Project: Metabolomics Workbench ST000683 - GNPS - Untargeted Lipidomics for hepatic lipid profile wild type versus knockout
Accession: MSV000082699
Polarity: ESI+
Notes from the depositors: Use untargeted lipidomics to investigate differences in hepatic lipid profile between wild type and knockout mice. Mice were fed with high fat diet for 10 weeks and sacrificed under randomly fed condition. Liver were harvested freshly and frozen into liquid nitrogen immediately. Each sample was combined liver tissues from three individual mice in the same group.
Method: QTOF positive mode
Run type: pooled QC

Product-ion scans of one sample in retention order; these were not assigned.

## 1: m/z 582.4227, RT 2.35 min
strong (>30%): 524.371
medium (5-30%): 184.073 506.362 582.425

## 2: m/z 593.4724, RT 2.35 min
strong (>30%): 593.474
medium (5-30%): 279.229 403.356 463.337 557.449 557.471 558.455 575.467 576.465 576.481
weak (<5%): 173.135 293.228 333.286 389.333 390.347 533.343 533.368 534.387 540.426 540.458 563.332 576.436

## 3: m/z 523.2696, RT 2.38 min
strong (>30%): 505.421 523.273
medium (5-30%): 59.064 184.074 469.413 487.407 505.345 506.361
weak (<5%): 104.112 185.077 331.136 340.303 341.312 347.293 403.210 403.218 403.349 407.397 463.306

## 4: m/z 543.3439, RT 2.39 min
strong (>30%): 543.345
medium (5-30%): 104.108 506.360 513.815
weak (<5%): 86.098 162.949 184.070 240.106 323.226 328.212 341.307 459.220 459.240 460.217 472.438 503.243 506.291 507.293 507.367 514.314 526.448 541.608

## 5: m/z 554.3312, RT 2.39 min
strong (>30%): 496.341 554.338
medium (5-30%): 104.111 184.070 487.279 487.320 496.384 537.194 537.421 546.358 547.363
weak (<5%): 321.026 377.103 420.171 519.395

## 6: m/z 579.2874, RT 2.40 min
strong (>30%): 301.140
medium (5-30%): 579.295
weak (<5%): 524.378 561.477 561.505

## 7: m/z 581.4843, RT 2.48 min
strong (>30%): 524.372 581.480
medium (5-30%): 301.142 302.145 303.145 370.357 460.225 521.292
weak (<5%): 59.062 369.349 370.338 506.360 523.360

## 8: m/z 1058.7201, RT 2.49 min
strong (>30%): 1058.721
medium (5-30%): 524.369 546.349 1047.729 1048.737
weak (<5%): 104.107 482.318 487.291 506.360 525.372 538.383 547.353 562.321 797.530 966.632 1055.337

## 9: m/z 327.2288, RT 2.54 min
strong (>30%): 327.229
medium (5-30%): 98.986
weak (<5%): 77.041 102.090 152.066 153.070 174.997 184.139 187.039 215.027 226.071 228.090 233.031 251.007 251.037 251.050 286.164 309.205 309.237 310.174 310.233 310.278

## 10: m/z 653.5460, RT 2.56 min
strong (>30%): 581.244 637.307
medium (5-30%): 525.182 653.548

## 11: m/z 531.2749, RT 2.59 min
strong (>30%): 119.086 531.275
medium (5-30%): 133.065 263.128 307.118 397.200 411.181
weak (<5%): 235.149 243.100

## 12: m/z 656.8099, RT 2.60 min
strong (>30%): 583.246 637.304 639.312 640.317
medium (5-30%): 525.182 527.187 528.188 581.243 582.246 584.249 638.309 654.330 656.812
weak (<5%): 337.025 393.084 526.181 648.295

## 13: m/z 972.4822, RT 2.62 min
strong (>30%): 637.305 654.332
medium (5-30%): 581.242 638.308 655.335 972.479

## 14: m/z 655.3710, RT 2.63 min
strong (>30%): 582.246 638.307
medium (5-30%): 526.183 581.242
weak (<5%): 525.180 637.304

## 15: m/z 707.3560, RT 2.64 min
strong (>30%): 707.355
medium (5-30%): 71.062
weak (<5%): 175.118 177.139 327.232 544.193 553.284 581.248 582.230 582.251 587.507 637.295 637.310 647.165 647.279 647.341 654.329 659.294 660.286 671.393

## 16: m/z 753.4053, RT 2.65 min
strong (>30%): 659.289 753.396
medium (5-30%): 117.103 655.448 693.221
weak (<5%): 116.148 117.150 180.096 637.306 640.330 659.317 693.284 711.208 712.250 723.758 735.246 735.301

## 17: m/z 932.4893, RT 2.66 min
strong (>30%): 637.305 654.331
medium (5-30%): 581.242 932.487

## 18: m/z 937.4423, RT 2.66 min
strong (>30%): 301.140 659.285 937.438

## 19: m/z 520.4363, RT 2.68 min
strong (>30%): 467.389 485.393 503.409
medium (5-30%): 157.100 184.071 223.167 239.162 240.166 251.197 251.210 279.222 335.190 377.092 433.157 449.382 502.312 503.222 503.311 503.323
weak (<5%): 104.108 263.208 279.237

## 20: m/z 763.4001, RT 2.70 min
strong (>30%): 127.098 763.395
medium (5-30%): 643.323 659.302
weak (<5%): 85.075 110.069 616.172 643.289 643.362 660.282 703.378 735.256 760.987

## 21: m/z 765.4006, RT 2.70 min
strong (>30%): 129.103 765.399
medium (5-30%): 87.054 127.102 129.136 580.536 659.294 735.275
weak (<5%): 128.950 547.360 580.573 735.319

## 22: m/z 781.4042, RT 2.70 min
strong (>30%): 145.109 638.311 781.409
medium (5-30%): 112.088 143.154 582.258 637.309 721.320
weak (<5%): 144.158 638.268 659.316 661.417 661.461 680.325 721.251 721.279 739.349 739.411 745.325 764.351 764.383 778.937

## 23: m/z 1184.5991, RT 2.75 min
strong (>30%): 531.274 1184.603
medium (5-30%): 548.303 637.306 654.339
weak (<5%): 397.202

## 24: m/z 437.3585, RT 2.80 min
strong (>30%): 437.361
medium (5-30%): 217.054 261.043 377.126 419.351
weak (<5%): 256.971 279.063 377.198 377.263 378.139 420.261 420.278

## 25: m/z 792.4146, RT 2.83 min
strong (>30%): 792.410
medium (5-30%): 119.084 177.090 447.212 507.237 641.314 775.384
weak (<5%): 133.065 261.115 295.158 341.135 353.159 357.167 371.149 373.159 489.224 554.245 581.296 618.521 623.304 732.323 732.469

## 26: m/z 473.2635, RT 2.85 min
strong (>30%): 473.264
medium (5-30%): 59.064
weak (<5%): 295.138 342.381 413.286 417.219 456.403

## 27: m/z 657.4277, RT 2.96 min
strong (>30%): 59.063 127.097 301.141 375.183 377.193 379.282 621.445 640.327
medium (5-30%): 118.120 359.189 537.305 583.242 584.269 597.426 616.158 639.406 639.424 640.488
weak (<5%): 597.274

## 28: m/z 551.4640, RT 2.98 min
strong (>30%): 533.451 533.478 534.277 551.467
medium (5-30%): 119.095 273.110 356.069 417.372 479.434 491.285 497.430 515.442 515.460 534.311
weak (<5%): 59.062

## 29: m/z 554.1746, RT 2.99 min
strong (>30%): 355.070 371.102 554.178
medium (5-30%): 207.031 223.064 267.000 281.051 297.081 519.140 537.150
weak (<5%): 341.020 445.124

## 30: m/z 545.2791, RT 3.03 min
strong (>30%): 435.170 545.283
medium (5-30%): 183.041 229.002 379.107
